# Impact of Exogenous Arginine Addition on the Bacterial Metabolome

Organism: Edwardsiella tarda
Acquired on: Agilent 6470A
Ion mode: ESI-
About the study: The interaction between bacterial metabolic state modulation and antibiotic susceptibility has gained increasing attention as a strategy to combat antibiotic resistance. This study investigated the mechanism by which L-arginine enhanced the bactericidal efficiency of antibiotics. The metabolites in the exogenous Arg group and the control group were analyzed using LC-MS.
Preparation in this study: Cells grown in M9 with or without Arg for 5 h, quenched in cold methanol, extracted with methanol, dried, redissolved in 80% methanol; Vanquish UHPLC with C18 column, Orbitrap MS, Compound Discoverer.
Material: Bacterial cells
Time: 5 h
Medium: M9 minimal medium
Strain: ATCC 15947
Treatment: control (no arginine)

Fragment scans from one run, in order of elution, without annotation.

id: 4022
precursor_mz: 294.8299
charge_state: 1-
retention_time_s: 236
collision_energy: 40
m/z;Height
158.9774;30
186.9389;21
192.1362;20
221.1161;61
221.1416;34
250.8384;26
282.8289;100

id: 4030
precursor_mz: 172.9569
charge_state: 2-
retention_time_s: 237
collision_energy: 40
m/z;Height
75.0075;100
99.9245;86
100.9435;12
111.0803;13
115.9195;61
116.9273;61
128.8768;95
128.9474;9
154.9466;34
221.4532;15

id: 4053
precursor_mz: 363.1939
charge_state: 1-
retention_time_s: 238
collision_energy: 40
m/z;Height
99.9245;58
116.9270;12
202.9288;16
218.8320;100
227.2013;48
330.2410;13
344.8664;29

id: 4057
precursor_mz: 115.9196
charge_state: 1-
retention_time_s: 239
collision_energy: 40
m/z;Height
99.9246;99
115.9197;100

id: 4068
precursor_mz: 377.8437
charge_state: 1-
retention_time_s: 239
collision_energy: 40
m/z;Height
52.6605;48
54.4530;45
72.6096;43
86.4296;43
133.5671;40
223.5138;100

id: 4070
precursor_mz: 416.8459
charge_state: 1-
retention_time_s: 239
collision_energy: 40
m/z;Height
57.0509;14
131.9023;17
179.1508;19
219.7738;100
238.8994;19
281.2111;27

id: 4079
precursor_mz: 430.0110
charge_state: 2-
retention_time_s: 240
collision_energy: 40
m/z;Height
65.4453;23
78.9579;75
94.6575;22
168.8897;24
220.3537;100
301.8253;24
325.0433;22
352.3165;28
396.4222;22
517.2195;27

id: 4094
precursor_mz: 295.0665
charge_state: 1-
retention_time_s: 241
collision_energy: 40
m/z;Height
91.1202;17
102.9234;19
130.9829;35
177.9014;21
220.8567;100
250.8419;34
282.8310;71

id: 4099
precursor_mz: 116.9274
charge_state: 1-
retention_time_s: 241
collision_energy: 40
m/z;Height
99.9246;16
100.9247;2
116.9277;100

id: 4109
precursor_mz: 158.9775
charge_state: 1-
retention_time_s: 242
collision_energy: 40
m/z;Height
86.9924;12
97.0647;6
102.9874;41
114.9873;4
127.8691;6
130.9824;100
141.8668;5
158.9772;6

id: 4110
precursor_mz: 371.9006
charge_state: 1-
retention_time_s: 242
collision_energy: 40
m/z;Height
53.4235;30
53.7700;29
151.0230;28
223.6935;100
235.9268;99
308.2302;36

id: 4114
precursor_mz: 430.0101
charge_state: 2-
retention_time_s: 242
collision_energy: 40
m/z;Height
73.5840;24
78.9576;88
163.2665;29
220.2777;53
220.3034;100
245.9362;22
433.5790;22
496.1168;26
611.9071;25
719.0470;25

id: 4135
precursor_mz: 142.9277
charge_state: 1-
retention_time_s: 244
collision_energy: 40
m/z;Height
57.8863;21
75.0076;100
75.1539;18
78.9992;18
99.9246;18

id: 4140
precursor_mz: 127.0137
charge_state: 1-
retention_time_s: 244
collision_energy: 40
m/z;Height
85.0280;7
86.0232;9
99.0070;6
100.0389;12
127.0135;100

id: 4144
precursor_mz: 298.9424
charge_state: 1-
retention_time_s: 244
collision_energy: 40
m/z;Height
79.9560;17
116.9280;10
187.9404;9
298.9426;100

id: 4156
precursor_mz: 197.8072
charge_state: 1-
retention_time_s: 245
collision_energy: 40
m/z;Height
87.9240;5
103.9190;41
122.8930;21
123.9007;9
141.9116;9
142.9455;5
160.8411;37
162.8381;100
169.9063;8
197.8073;83

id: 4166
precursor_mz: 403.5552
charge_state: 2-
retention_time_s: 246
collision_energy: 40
m/z;Height
78.9579;56
152.9945;20
173.2654;13
220.5007;67
243.8792;14
267.2322;100
287.6411;13
336.1230;14
512.9758;13
686.9516;18

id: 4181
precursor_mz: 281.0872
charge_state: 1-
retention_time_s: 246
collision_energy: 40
m/z;Height
103.9189;58
115.9200;42
216.9208;40
220.8049;55
220.8314;100
243.8784;31
263.8406;41

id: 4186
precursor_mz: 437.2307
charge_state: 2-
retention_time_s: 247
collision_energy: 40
m/z;Height
72.1928;59
144.9522;59
177.6743;58
188.5149;58
218.7157;97
224.8487;92
269.2117;100
350.8596;62
401.1077;63
840.1790;68

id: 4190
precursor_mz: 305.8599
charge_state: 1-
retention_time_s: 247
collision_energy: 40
m/z;Height
84.7855;57
123.3819;50
162.3050;64
184.8732;55
224.8457;100

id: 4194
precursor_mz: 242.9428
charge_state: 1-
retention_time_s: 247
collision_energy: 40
m/z;Height
116.9269;8
118.9647;14
146.9599;78
157.1535;5
174.9552;100
194.0839;6
206.8233;7
207.1699;5

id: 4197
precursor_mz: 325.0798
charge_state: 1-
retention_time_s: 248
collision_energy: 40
m/z;Height
78.9580;100
146.8827;64
152.9955;37
190.8727;45
212.8776;30
224.8316;31
224.8528;40
278.8532;40
279.8560;88
325.0800;66

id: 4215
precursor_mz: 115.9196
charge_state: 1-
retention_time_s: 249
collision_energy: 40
m/z;Height
99.9246;100
115.9196;96

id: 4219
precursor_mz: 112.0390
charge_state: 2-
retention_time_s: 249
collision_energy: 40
m/z;Height
68.9945;100

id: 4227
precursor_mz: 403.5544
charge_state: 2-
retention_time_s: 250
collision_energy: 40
m/z;Height
78.9578;77
134.0463;25
135.1210;17
152.9952;20
219.0172;21
224.8311;22
237.2580;19
267.2332;100
289.8846;17
733.8563;22

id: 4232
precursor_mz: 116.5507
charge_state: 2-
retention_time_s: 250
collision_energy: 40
m/z;Height
99.9246;100

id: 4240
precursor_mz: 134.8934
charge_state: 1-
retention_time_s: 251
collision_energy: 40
m/z;Height
75.0075;4
87.0076;1
99.9244;5
109.0843;1
134.8935;100

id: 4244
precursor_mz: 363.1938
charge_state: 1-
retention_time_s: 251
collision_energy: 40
m/z;Height
99.9243;100
105.9886;19
115.9195;25
116.9276;19
152.9930;19
202.9274;28
224.8490;34
227.2013;96
247.2734;20
344.8660;31

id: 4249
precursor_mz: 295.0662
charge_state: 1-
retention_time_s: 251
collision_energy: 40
m/z;Height
103.9186;49
158.9775;51
164.9258;57
250.7891;31
250.8419;41
282.8306;100

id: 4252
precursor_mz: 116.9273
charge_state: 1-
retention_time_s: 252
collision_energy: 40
m/z;Height
99.9246;18
100.9247;1
116.9276;100

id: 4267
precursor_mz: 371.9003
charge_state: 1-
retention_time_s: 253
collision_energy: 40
m/z;Height
76.6705;28
79.8286;32
103.9189;37
152.7217;32
179.7362;29
193.6770;28
215.5813;28
221.3132;100
221.3397;49
235.9252;94

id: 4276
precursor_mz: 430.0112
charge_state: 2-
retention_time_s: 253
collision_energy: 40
m/z;Height
61.0103;21
78.9578;100
122.8161;22
135.6634;24
218.7693;36
224.8378;34
224.8596;25
479.8061;21
518.3065;22
645.9433;21

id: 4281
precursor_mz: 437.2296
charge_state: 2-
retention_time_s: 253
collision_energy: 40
m/z;Height
213.8398;44
218.7088;51
224.8338;50
224.8562;63
247.7599;47
269.2112;79
308.2655;45
346.1570;44
437.2303;100
466.6823;48

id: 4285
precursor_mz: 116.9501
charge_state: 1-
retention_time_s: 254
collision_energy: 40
m/z;Height
99.9247;100
100.9248;9
116.9528;7

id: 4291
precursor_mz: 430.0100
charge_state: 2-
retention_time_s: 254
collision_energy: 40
m/z;Height
78.9578;93
99.9150;25
135.4492;25
164.7074;23
182.0360;31
220.7556;100
220.7826;53

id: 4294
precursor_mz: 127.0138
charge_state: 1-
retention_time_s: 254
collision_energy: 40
m/z;Height
66.9845;4
71.0129;4
85.0287;4
86.0236;11
99.0075;6
100.0391;6
111.0287;4
127.0137;100

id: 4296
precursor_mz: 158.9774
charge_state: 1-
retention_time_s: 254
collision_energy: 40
m/z;Height
70.9977;8
86.9927;14
97.0648;6
99.9243;4
102.9875;37
114.9874;6
127.8689;7
130.9824;100
131.9834;4
158.9778;5

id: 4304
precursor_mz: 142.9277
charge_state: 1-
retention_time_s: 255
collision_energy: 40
m/z;Height
75.0075;100
76.8263;19
91.5908;18
113.6767;18
113.9245;21
128.0105;26

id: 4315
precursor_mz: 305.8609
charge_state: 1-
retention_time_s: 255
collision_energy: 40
m/z;Height
54.1368;30
59.4805;31
67.1697;38
68.6056;34
73.5544;30
220.9288;100
220.9536;60
247.8089;39

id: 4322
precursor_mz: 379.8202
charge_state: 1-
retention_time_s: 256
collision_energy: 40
m/z;Height
71.0512;18
113.9674;16
128.0155;17
186.7949;19
220.2141;43
220.2397;100
265.8272;30
283.8389;36
373.9602;20

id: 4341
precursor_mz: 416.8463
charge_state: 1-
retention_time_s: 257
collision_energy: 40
m/z;Height
56.8855;28
98.3908;30
190.9365;35
222.5136;100
268.1228;29
336.1288;28

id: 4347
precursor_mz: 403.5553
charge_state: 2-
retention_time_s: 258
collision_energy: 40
m/z;Height
78.9577;44
133.9549;13
134.0459;21
152.9948;23
201.2007;13
221.6002;38
221.6255;22
261.8919;19
267.2322;100
610.5635;15

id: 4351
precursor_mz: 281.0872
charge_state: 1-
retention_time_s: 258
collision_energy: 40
m/z;Height
103.9189;100
151.0705;39

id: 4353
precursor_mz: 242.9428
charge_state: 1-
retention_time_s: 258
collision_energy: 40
m/z;Height
82.9035;5
118.9650;18
145.8194;6
146.9602;85
174.9551;100

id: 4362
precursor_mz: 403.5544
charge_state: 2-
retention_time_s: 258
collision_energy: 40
m/z;Height
57.5281;17
72.3829;18
78.6216;19
78.9577;63
82.5809;20
221.5969;38
221.6219;29
267.2316;100
330.2597;19
481.2635;18

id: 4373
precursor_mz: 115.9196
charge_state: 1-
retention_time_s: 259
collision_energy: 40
m/z;Height
99.9246;100
115.9196;99

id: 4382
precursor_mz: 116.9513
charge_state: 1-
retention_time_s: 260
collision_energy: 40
m/z;Height
99.9246;100
100.9247;11

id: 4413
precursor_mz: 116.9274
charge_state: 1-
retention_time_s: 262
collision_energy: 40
m/z;Height
99.9245;17
100.9247;1
116.9276;100

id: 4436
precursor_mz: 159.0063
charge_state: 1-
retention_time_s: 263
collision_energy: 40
m/z;Height
70.9977;7
86.9926;12
97.0646;5
102.9874;38
114.9875;7
127.8690;6
130.9825;100
131.9835;4
141.8670;4

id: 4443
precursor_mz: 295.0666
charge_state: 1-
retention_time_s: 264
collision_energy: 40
m/z;Height
137.9855;44
152.0422;49
158.9783;81
250.8415;65
282.8302;100

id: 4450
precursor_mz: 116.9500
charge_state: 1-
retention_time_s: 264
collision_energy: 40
m/z;Height
99.9246;100
100.9247;10
116.9529;8

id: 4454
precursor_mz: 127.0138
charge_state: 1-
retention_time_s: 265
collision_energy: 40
m/z;Height
71.0128;4
78.9616;5
85.0281;6
86.0236;15
100.0394;5
127.0135;100

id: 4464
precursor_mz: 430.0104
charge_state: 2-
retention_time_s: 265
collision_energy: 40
m/z;Height
70.1547;30
78.9577;100
79.6787;29
139.4723;33
218.7718;35
218.7918;37
224.8517;41
274.4399;31
461.6233;34
478.7893;34

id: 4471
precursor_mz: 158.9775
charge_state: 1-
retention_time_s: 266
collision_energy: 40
m/z;Height
70.9976;7
86.9926;12
97.0648;6
102.9874;36
114.9874;8
127.8690;7
130.9824;100
131.9833;6
158.9776;6

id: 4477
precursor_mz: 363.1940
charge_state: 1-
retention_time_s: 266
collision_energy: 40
m/z;Height
99.9246;100
202.9281;43
227.2012;85
232.1388;27
320.2661;27
363.1940;33

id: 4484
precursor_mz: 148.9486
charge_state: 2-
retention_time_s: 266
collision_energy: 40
m/z;Height
58.4955;21
88.3498;23
89.0218;23
120.9536;38
121.0292;24
127.6116;24
159.6208;23
179.0094;23
219.2487;69
219.2758;100

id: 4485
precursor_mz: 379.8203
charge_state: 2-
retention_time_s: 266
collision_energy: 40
m/z;Height
94.9270;61
114.5324;58
214.0312;77
219.2257;74
224.8568;100
238.3572;64
283.8390;96
456.3013;62
535.2003;72
750.9937;81

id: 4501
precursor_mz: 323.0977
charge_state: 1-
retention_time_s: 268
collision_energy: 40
m/z;Height
128.9618;58
146.9601;100
219.9430;59
224.8307;86
224.8533;93
259.9126;60
277.9862;59

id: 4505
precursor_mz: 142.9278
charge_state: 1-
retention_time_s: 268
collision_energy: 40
m/z;Height
57.8925;14
75.0076;100
78.9088;14
134.9931;13

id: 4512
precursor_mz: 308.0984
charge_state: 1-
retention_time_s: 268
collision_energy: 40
m/z;Height
87.0074;53
87.9240;32
103.9189;74
183.9124;38
193.8596;25
195.8764;19
239.9016;20
243.8786;69
249.8111;31
261.8906;100
